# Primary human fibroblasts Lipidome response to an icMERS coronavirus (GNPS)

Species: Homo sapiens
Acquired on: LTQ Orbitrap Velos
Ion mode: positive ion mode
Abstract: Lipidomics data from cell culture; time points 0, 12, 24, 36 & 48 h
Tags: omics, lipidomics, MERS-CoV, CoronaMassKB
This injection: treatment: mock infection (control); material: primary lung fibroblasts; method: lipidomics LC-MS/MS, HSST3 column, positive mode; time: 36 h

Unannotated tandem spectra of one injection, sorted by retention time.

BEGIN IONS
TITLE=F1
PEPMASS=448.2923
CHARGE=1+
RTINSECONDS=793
97.0647 8
109.0767 5
140.1433 36
188.0526 4
207.1007 10
213.1229 4
256.2628 4
258.9097 4
280.2022 25
281.2467 6
290.1391 6
306.1807 14
308.1963 17
322.7610 4
336.2986 4
364.2587 100
390.2401 24
420.3802 56
END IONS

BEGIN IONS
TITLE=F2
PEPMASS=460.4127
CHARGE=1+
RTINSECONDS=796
140.1433 13
321.2759 6
347.2917 2
348.2870 10
404.2064 1
460.4114 100
END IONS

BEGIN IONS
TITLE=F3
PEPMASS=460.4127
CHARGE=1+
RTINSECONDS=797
140.1198 8
321.3175 28
347.3599 8
348.3453 100
404.2355 3
443.3164 3
END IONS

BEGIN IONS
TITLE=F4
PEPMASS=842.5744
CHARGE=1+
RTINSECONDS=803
90.0630 12
121.0646 20
131.0701 11
133.0857 100
134.0891 24
147.0802 17
148.0835 7
149.0956 7
165.0906 16
177.1117 19
178.1152 7
227.1998 14
233.1894 40
234.1928 31
235.1965 9
277.2159 43
278.2190 35
279.2222 16
END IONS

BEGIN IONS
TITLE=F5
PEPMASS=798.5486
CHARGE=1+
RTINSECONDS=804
90.0630 12
121.0646 19
131.0701 11
133.0858 100
134.0891 27
147.0802 16
165.0906 16
166.0941 8
177.1117 22
178.1152 8
207.9976 7
227.2002 9
233.1895 34
234.1928 29
235.1959 9
277.2160 43
278.2191 41
279.2222 18
END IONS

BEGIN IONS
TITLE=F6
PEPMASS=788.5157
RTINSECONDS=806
102.0674 13
113.0596 5
117.0908 10
121.0646 28
124.0805 9
131.0701 12
133.0858 100
135.0802 4
147.0802 15
149.0958 8
163.1113 5
165.0906 12
175.0961 6
177.1117 25
184.0729 5
247.2052 42
248.2084 5
291.2314 31
END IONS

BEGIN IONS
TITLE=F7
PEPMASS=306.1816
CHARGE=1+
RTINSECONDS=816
139.1723 5
184.1919 5
222.1037 57
223.1151 100
250.2430 7
287.2647 8
288.2442 32
289.2329 9
END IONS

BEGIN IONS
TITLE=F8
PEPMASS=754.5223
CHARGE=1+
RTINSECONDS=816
90.0631 8
121.0647 18
131.0702 10
133.0858 100
134.0891 28
135.0901 7
147.0802 13
165.0908 17
166.0942 9
177.1118 22
178.1153 8
227.2002 12
233.1896 34
234.1929 26
235.1962 10
277.2161 44
278.2192 43
279.2223 21
END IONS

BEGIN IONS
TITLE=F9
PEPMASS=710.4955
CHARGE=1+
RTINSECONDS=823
90.0630 16
121.0647 16
131.0703 7
133.0857 100
134.0892 26
135.0897 5
147.0802 11
165.0907 14
166.0941 7
177.1122 15
178.1142 6
233.1895 23
234.1928 20
235.1968 5
259.2053 5
277.2159 35
278.2193 38
279.2222 18
END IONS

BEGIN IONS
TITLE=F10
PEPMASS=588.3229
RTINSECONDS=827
133.0646 6
135.0802 33
136.0836 19
173.0957 3
285.1481 9
286.1515 14
287.1541 8
325.1794 6
326.1826 15
327.1857 11
420.2240 4
421.2272 6
571.2949 100
END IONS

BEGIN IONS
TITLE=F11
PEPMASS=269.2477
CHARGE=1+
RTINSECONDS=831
95.0748 5
109.0846 26
123.0744 27
127.0430 29
137.0998 21
149.0576 6
151.0871 7
155.0778 5
163.0996 12
177.1358 9
191.1548 19
193.1693 5
205.2376 7
207.2397 7
223.1401 8
225.2727 8
233.1997 100
251.1852 59
END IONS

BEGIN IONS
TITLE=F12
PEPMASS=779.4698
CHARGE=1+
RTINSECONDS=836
277.2264 37
321.3489 20
431.4812 24
591.5440 20
594.7180 19
607.4568 27
641.6243 35
649.4329 21
651.4790 28
663.2739 18
719.3838 26
721.4541 29
735.6001 41
743.5188 24
747.5085 39
761.6272 100
762.6188 77
770.9121 34
END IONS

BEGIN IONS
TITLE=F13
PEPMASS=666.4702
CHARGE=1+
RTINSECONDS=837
90.0630 13
121.0645 19
133.0857 100
134.0890 31
135.0897 10
147.0800 13
165.0906 21
166.0941 14
177.1116 23
178.1154 11
233.1894 29
234.1928 23
277.2160 41
278.2189 48
279.2220 25
480.3158 11
564.3721 36
582.3826 38
END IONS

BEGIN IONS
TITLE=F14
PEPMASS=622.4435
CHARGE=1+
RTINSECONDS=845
90.0630 11
121.0646 21
122.0680 8
133.0858 100
134.0891 33
135.0898 10
147.0802 12
165.0907 25
166.0940 14
177.1117 24
178.1152 12
209.1167 8
233.1896 26
234.1928 24
235.1961 12
277.2160 42
278.2191 47
279.2222 32
END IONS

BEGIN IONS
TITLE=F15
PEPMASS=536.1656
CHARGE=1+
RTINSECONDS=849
147.0654 3
149.0447 63
167.0552 20
221.0838 12
223.0630 8
225.0424 9
227.2001 14
239.0945 7
281.0508 60
299.0613 100
326.9651 8
341.0176 7
344.9757 33
359.0281 12
415.0358 16
END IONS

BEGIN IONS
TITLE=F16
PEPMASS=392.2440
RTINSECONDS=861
306.1812 13
307.1839 43
308.1864 56
309.1719 2
364.2500 2
392.2441 100
END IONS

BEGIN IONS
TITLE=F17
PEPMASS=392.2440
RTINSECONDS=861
224.1677 3
306.2436 29
307.2371 100
308.2363 70
309.1996 12
363.2773 4
364.3219 4
374.3009 11
END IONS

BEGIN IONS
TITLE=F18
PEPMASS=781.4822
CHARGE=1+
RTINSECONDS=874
313.2769 7
327.2072 8
390.4023 8
468.3585 7
479.5298 7
625.5052 7
631.3951 10
665.7429 9
679.4244 13
693.6285 16
694.6033 53
721.3002 14
723.6113 27
737.0195 8
737.9163 9
749.4297 26
763.5597 100
764.6053 62
END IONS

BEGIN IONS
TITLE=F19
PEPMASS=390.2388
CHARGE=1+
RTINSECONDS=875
223.0731 3
306.1949 100
307.1170 19
362.2558 6
390.2350 20
END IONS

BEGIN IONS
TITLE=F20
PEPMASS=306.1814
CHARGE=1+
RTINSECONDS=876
183.0567 14
184.1422 9
222.0985 60
223.0767 100
224.0280 4
235.2779 4
250.2069 4
278.3337 5
287.2549 5
288.2146 20
289.2189 4
END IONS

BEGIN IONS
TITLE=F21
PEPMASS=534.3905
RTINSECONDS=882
90.0629 11
121.0645 17
133.0858 100
134.0892 42
135.0900 14
165.0907 30
166.0942 17
177.1119 30
178.1150 17
209.1166 16
210.1205 16
234.1932 17
277.2159 30
278.2191 44
279.2221 39
404.2350 33
405.2382 65
517.3632 73
END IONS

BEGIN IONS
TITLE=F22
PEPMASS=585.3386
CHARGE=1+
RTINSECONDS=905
115.0389 3
123.1168 34
159.0651 5
176.0917 5
202.1071 11
216.1228 100
242.1384 5
298.2011 4
324.2169 12
331.1860 5
371.2175 72
397.2329 4
538.3374 3
585.3381 39
END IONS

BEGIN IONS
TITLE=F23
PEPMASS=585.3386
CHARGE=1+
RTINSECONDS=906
216.1182 52
298.1843 8
331.1953 4
371.2245 100
371.8911 4
416.2548 3
453.2737 6
538.4040 11
END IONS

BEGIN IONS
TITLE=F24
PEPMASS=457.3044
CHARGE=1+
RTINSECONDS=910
170.0896 3
288.1865 8
313.1104 4
339.3213 4
355.2866 5
383.3330 4
397.2021 6
399.2598 100
400.1008 3
401.2406 6
412.9718 3
425.3765 4
438.2964 3
439.3206 21
440.3195 4
END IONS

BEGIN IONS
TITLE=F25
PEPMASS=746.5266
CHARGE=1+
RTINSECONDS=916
227.1799 24
359.2595 3
728.6643 5
729.5969 100
END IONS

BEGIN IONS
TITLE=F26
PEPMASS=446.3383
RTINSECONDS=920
90.0629 5
121.0648 14
122.0679 6
133.0858 35
134.0891 18
165.0910 16
166.0939 15
167.0972 6
177.1116 5
209.1175 8
210.1198 11
277.2150 7
278.2194 11
279.2229 14
315.1788 14
316.1833 63
317.1854 100
429.3108 42
END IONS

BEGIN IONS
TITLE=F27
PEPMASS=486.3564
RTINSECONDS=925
132.0985 9
315.3107 7
333.3156 11
374.3479 4
399.3123 100
401.3178 5
425.4710 5
426.4525 12
427.3510 36
428.5133 4
438.5206 6
439.5106 4
441.4713 5
451.4323 8
454.4698 5
467.4843 5
468.4273 26
469.3528 46
END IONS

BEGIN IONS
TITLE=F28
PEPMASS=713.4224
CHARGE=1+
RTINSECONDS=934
159.0305 5
216.1497 97
242.2389 3
298.2403 53
416.3150 16
459.3881 4
499.3966 100
500.1399 4
538.4349 9
581.4927 68
END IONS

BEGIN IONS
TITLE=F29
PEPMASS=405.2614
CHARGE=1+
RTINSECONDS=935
169.1656 13
170.1570 58
171.0467 5
279.2658 11
302.2345 31
303.2207 24
306.2619 18
307.3310 5
320.2415 10
331.3566 5
345.3243 7
347.4130 12
348.2993 7
349.1873 38
369.3701 6
386.3397 50
387.3557 100
388.3274 12
END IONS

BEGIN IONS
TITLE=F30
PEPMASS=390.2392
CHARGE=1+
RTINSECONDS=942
223.1290 3
292.2502 5
306.2263 100
307.1921 20
362.2795 6
372.3413 5
END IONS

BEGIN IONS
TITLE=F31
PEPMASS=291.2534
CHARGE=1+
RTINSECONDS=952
89.0636 9
133.0547 19
151.0552 94
179.0410 3
203.1375 3
229.1719 20
245.1791 9
273.1655 100
274.0284 3
END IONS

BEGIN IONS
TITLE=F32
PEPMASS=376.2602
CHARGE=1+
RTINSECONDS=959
209.1971 3
234.1812 4
293.3165 21
302.2566 10
316.3537 4
318.3782 3
330.3418 3
341.2942 4
358.2858 100
359.2367 19
END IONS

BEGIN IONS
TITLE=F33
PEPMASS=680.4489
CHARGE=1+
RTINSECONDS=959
103.0389 100
104.0421 19
105.0430 7
121.0647 10
147.0650 6
147.0801 6
165.0905 5
233.1899 12
234.1929 9
235.1967 5
277.2157 8
278.2193 8
279.2229 6
392.2077 4
393.2111 4
494.2961 5
495.2798 6
578.3497 5
END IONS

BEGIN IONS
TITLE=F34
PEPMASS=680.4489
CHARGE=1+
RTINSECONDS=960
191.0700 8
235.1197 31
236.0989 16
277.2271 28
278.2257 34
279.1605 28
280.1318 8
321.2909 17
322.2531 22
323.2417 15
324.2698 7
549.4076 9
550.3895 29
551.4636 25
577.5056 14
578.5248 12
662.5590 61
663.5114 100
END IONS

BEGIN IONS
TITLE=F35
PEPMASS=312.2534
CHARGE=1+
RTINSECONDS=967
183.0679 100
245.2927 3
263.2442 4
270.2903 5
281.3149 14
284.3430 4
294.2373 22
295.1985 6
END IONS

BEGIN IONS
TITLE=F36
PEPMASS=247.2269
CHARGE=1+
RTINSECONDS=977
89.0533 20
107.0761 100
123.1310 3
135.0965 7
149.0944 12
151.1954 4
163.1089 10
177.1051 12
185.1249 4
189.0880 6
191.1187 15
205.1920 3
219.1300 4
229.1649 40
END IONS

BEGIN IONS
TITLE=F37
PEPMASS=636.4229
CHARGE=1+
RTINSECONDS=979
103.0390 100
104.0423 21
105.0430 10
121.0647 7
133.0857 4
147.0651 8
147.0803 4
165.0908 8
166.0940 5
233.1896 9
234.1930 9
235.1171 3
235.1961 4
277.2161 13
278.2193 14
279.2225 10
636.4266 5
END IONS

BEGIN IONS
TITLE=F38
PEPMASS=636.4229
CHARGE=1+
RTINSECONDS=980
235.0709 17
236.0883 11
237.0601 7
277.1885 18
278.1793 19
279.1782 19
280.1141 7
281.1958 5
321.2067 7
322.2321 10
323.2386 13
505.3384 5
506.3101 18
507.3100 40
523.4114 5
524.5041 8
618.6062 13
619.4884 100
END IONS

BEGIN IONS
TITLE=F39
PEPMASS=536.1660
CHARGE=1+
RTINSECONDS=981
149.0448 55
167.0553 16
221.0840 11
223.0633 10
225.0425 5
239.0945 7
281.0510 60
299.0616 100
326.9652 6
341.0175 8
344.9760 24
359.0284 16
415.0363 39
END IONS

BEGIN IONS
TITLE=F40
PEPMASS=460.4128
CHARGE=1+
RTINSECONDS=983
140.1432 36
209.1503 2
321.2757 15
347.2913 6
348.1475 1
348.2866 22
404.2076 2
460.4116 100
END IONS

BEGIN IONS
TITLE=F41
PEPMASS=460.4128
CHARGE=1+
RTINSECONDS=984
140.1519 9
209.1235 3
321.3430 31
339.3015 3
347.3791 8
348.3242 100
400.3858 3
403.3439 5
404.2729 20
415.4061 3
425.3858 4
442.4475 24
443.3824 17
444.6564 3
445.3996 4
END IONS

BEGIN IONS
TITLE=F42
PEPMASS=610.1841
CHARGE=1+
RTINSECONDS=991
149.0447 47
167.0552 14
184.0730 9
221.0838 50
225.0426 8
227.2001 27
239.0945 33
266.9984 14
281.0508 28
285.0093 98
299.0614 50
326.9646 4
344.9759 16
355.0693 100
359.0276 4
400.9842 27
415.0361 9
418.9950 16
END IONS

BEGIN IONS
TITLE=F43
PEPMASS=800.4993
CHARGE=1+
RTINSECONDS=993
227.1743 100
487.3574 11
531.3687 7
701.0364 4
782.4310 4
783.5601 55
END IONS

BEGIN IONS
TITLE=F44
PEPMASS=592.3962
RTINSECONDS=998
103.0389 100
104.0422 24
105.0430 10
121.0646 12
122.0681 5
147.0649 7
147.0803 4
165.0907 8
166.0943 6
233.1895 10
234.1927 9
235.1960 5
277.2158 10
278.2190 11
279.2224 10
END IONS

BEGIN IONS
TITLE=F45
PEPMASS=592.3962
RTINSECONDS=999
191.0625 7
209.0651 8
235.0952 23
236.1188 16
237.0931 10
277.2057 16
278.2072 18
279.1766 22
280.1970 8
281.1293 6
321.2441 10
322.2397 14
323.2168 17
461.2785 12
462.2989 46
463.2761 72
574.5725 30
575.4143 100
END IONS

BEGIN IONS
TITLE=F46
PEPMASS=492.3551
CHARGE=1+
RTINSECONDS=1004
109.1011 3
124.1124 3
133.0856 5
138.0491 27
303.1814 100
321.1922 4
337.2716 4
362.1572 7
363.2738 33
364.2767 34
375.2513 72
379.2696 7
380.2749 5
393.3212 5
394.3253 4
405.2493 34
418.2223 17
END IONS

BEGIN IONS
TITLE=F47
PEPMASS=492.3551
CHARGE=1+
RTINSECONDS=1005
363.3355 14
364.3615 5
379.2491 5
405.2742 100
474.4182 11
475.3625 5
483.7251 8
END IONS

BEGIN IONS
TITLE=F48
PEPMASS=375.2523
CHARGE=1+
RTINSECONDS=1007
217.1570 4
232.1107 3
259.1211 32
274.1658 72
290.2589 4
291.1929 100
292.1233 7
301.1479 3
317.2133 18
318.1801 20
331.2541 6
357.2658 8
END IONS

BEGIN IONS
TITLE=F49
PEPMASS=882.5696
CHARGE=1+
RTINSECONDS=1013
216.0597 8
298.2139 40
302.2622 3
363.3616 4
385.2898 42
416.3106 6
467.5087 72
499.3559 42
581.4651 100
582.3812 3
585.5587 16
668.5366 67
699.4885 52
750.6499 97
795.6461 8
821.6262 4
864.6715 12
865.6801 20
END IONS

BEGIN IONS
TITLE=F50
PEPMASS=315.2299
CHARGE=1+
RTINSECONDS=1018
135.0744 9
149.0811 11
173.0817 8
195.0919 7
217.2082 7
229.2749 12
231.2261 12
237.2598 10
241.3036 16
243.0685 9
245.2229 38
257.2771 18
259.2292 15
269.2411 10
279.3015 14
287.3402 11
297.2219 100
298.2769 21
END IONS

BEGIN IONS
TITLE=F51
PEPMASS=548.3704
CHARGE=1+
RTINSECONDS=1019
103.0390 100
104.0422 23
105.0431 8
120.9660 52
121.0646 9
145.9978 6
147.0652 7
164.0082 58
165.0901 12
166.0939 8
209.1168 6
233.1908 8
277.2157 9
278.2186 12
279.2226 9
385.2737 68
407.2550 73
505.2320 77
END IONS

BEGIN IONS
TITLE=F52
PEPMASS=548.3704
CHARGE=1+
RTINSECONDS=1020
165.0835 9
209.1150 7
210.0990 6
235.1311 17
236.1050 14
253.1826 5
254.1454 6
277.2340 12
278.2390 16
279.1977 11
321.2339 6
322.2608 10
417.2726 39
418.2671 100
419.2734 62
505.3046 60
530.3832 60
531.4227 49
END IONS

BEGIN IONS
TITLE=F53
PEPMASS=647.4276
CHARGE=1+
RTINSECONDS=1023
545.4788 32
563.4905 100
591.4549 10
629.5606 44
630.5460 6
638.6431 9
END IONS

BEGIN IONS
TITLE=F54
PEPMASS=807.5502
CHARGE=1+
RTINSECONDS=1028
184.0731 6
255.2316 4
462.2839 7
479.3160 4
489.2984 5
507.3080 12
545.3577 8
563.3691 64
581.3802 18
591.3642 18
647.4274 100
665.4369 20
675.4232 5
720.4595 6
731.4819 9
END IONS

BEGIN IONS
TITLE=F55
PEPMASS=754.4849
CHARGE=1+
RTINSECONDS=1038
184.1484 22
302.2338 5
324.3695 4
371.2417 52
385.2733 33
453.3529 100
467.4165 19
585.5209 4
614.4456 8
654.4382 59
695.5878 5
698.5837 3
707.5994 16
736.5487 7
737.6638 5
END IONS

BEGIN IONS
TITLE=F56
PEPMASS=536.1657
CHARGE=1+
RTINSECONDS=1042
147.0655 3
149.0448 51
167.0553 14
221.0840 10
223.0634 12
225.0423 4
239.0938 7
281.0509 58
299.0615 100
326.9653 5
341.0178 9
344.9759 21
359.0282 17
415.0361 45
END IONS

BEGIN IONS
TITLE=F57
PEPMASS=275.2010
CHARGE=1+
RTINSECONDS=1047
135.0602 4
149.0998 10
153.1415 4
177.1517 8
189.1437 4
191.1026 100
201.1890 6
203.1820 6
205.2018 8
215.1666 4
217.1404 10
219.1952 12
231.2465 8
233.0729 8
247.1995 7
256.2896 4
257.2318 78
258.1512 11
END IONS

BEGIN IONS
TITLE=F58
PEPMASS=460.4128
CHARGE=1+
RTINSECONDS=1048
140.1291 10
271.1713 6
286.1412 23
321.3427 22
339.2456 14
347.3155 11
348.3153 100
349.3352 10
400.2946 7
402.4576 10
403.3960 16
404.2897 62
405.2940 6
415.4024 6
425.3719 8
442.3343 43
443.3464 82
445.3017 35
END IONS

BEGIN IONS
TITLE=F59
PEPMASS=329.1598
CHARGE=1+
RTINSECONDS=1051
170.0880 11
187.1673 67
191.1504 12
207.2389 18
213.1302 13
217.2265 13
229.2555 9
245.1978 11
251.0562 19
253.1064 40
255.2113 14
268.3069 100
269.1979 71
273.1604 58
287.2791 11
297.2930 10
311.2509 93
312.3541 15
END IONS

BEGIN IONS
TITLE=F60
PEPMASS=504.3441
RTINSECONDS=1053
103.0389 100
104.0422 29
105.0431 16
121.0647 11
122.0678 6
147.0651 5
165.0907 14
166.0938 12
209.1164 7
210.1206 7
233.1891 4
234.1926 4
235.1957 5
277.2164 6
278.2180 6
279.2222 9
374.1889 7
375.1910 13
END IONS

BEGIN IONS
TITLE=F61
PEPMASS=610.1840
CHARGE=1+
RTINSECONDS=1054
149.0446 48
167.0551 16
184.0728 4
221.0837 52
225.0422 8
239.0943 34
266.9984 13
268.9781 3
281.0507 28
285.0092 100
299.0612 51
326.9653 3
344.9756 17
355.0692 92
359.0291 4
400.9841 27
415.0360 8
418.9948 19
END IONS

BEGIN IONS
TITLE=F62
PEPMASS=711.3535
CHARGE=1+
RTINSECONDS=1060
371.3160 22
537.4602 17
551.9551 24
579.3320 19
581.5684 17
606.5005 17
623.4105 26
635.6490 17
651.4043 49
653.3292 60
667.6293 16
676.6700 19
679.5215 40
693.5270 100
694.6082 57
699.1729 64
702.3253 38
703.0997 20
END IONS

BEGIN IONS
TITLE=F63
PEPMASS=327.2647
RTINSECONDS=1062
151.1354 6
169.1374 100
205.1023 6
214.1493 11
250.9781 7
267.2348 7
285.2563 4
309.2606 19
END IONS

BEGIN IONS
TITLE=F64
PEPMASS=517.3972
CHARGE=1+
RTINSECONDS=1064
362.3333 7
363.3578 4
364.3632 26
390.3585 6
430.4761 4
431.4143 100
432.0405 6
461.4149 25
487.5020 47
499.4440 11
500.4548 4
END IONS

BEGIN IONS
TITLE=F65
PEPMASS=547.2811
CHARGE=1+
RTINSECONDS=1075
103.0389 42
121.0646 10
133.0857 21
134.0892 5
147.0802 3
165.0907 14
166.0943 5
177.1117 4
209.1171 6
247.2052 5
248.2084 5
277.2163 7
291.2314 7
292.2346 10
349.2580 48
393.3209 10
435.3186 20
461.3825 100
END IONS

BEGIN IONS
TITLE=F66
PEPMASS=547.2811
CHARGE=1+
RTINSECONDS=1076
235.1567 3
349.3416 16
417.2974 13
418.3170 4
435.4281 29
461.4698 61
462.1237 3
528.7883 8
529.5099 100
530.4744 87
END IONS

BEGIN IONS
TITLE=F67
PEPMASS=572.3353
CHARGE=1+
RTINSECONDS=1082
184.0616 100
553.7219 4
554.4849 13
555.4050 12
563.3255 14
563.9844 9
END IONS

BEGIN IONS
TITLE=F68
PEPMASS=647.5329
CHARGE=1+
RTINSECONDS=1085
396.3601 7
460.4521 4
508.4503 59
526.6149 5
534.4947 5
535.4910 100
600.6075 28
629.5484 15
630.5098 4
638.6413 6
END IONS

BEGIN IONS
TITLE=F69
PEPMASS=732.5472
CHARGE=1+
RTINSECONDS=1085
97.1012 4
111.1167 4
117.0910 15
131.0702 7
133.0859 100
169.1949 4
175.0961 3
177.1119 28
184.0732 54
257.2470 3
END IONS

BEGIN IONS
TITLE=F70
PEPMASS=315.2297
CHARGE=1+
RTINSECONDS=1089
117.0092 100
133.0284 16
149.1369 8
165.1875 16
193.2221 25
195.0598 10
209.1009 23
215.1780 9
217.2029 6
233.2143 9
245.1838 7
255.0828 8
257.2166 11
259.1335 18
273.1491 6
287.3070 7
297.2379 74
315.2254 83
END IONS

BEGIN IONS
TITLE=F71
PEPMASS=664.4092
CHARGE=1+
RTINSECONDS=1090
156.9657 25
229.1532 5
271.0466 28
524.4397 6
551.4796 19
552.4365 17
607.4845 9
608.5157 51
613.9327 5
615.3391 100
616.3829 5
631.6530 5
632.6044 6
646.5444 7
647.5287 21
END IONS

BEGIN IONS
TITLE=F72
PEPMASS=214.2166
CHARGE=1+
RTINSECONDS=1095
98.9612 6
130.0898 4
142.1578 5
152.1749 5
158.0593 100
159.9127 7
161.1297 19
168.1074 8
178.1877 14
179.2293 30
180.0133 3
186.1996 4
196.2414 68
END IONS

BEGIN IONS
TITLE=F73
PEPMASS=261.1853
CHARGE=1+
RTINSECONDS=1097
107.0836 5
135.0552 7
149.0206 37
163.1185 10
175.1826 9
177.0750 18
187.1415 5
189.1465 6
191.1235 40
203.1636 36
204.2247 5
205.1254 50
215.2485 7
217.1775 4
219.2008 16
233.2456 6
243.1632 100
261.1829 51
END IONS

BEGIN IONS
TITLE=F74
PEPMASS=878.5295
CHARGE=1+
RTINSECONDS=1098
229.1620 9
270.9954 78
384.6640 5
385.2768 16
403.3723 5
457.3849 5
498.7244 6
499.4453 10
517.5069 5
571.4805 5
613.3730 7
693.6144 4
727.6122 4
791.6658 7
801.6490 8
843.4728 100
860.5867 4
861.7432 18
END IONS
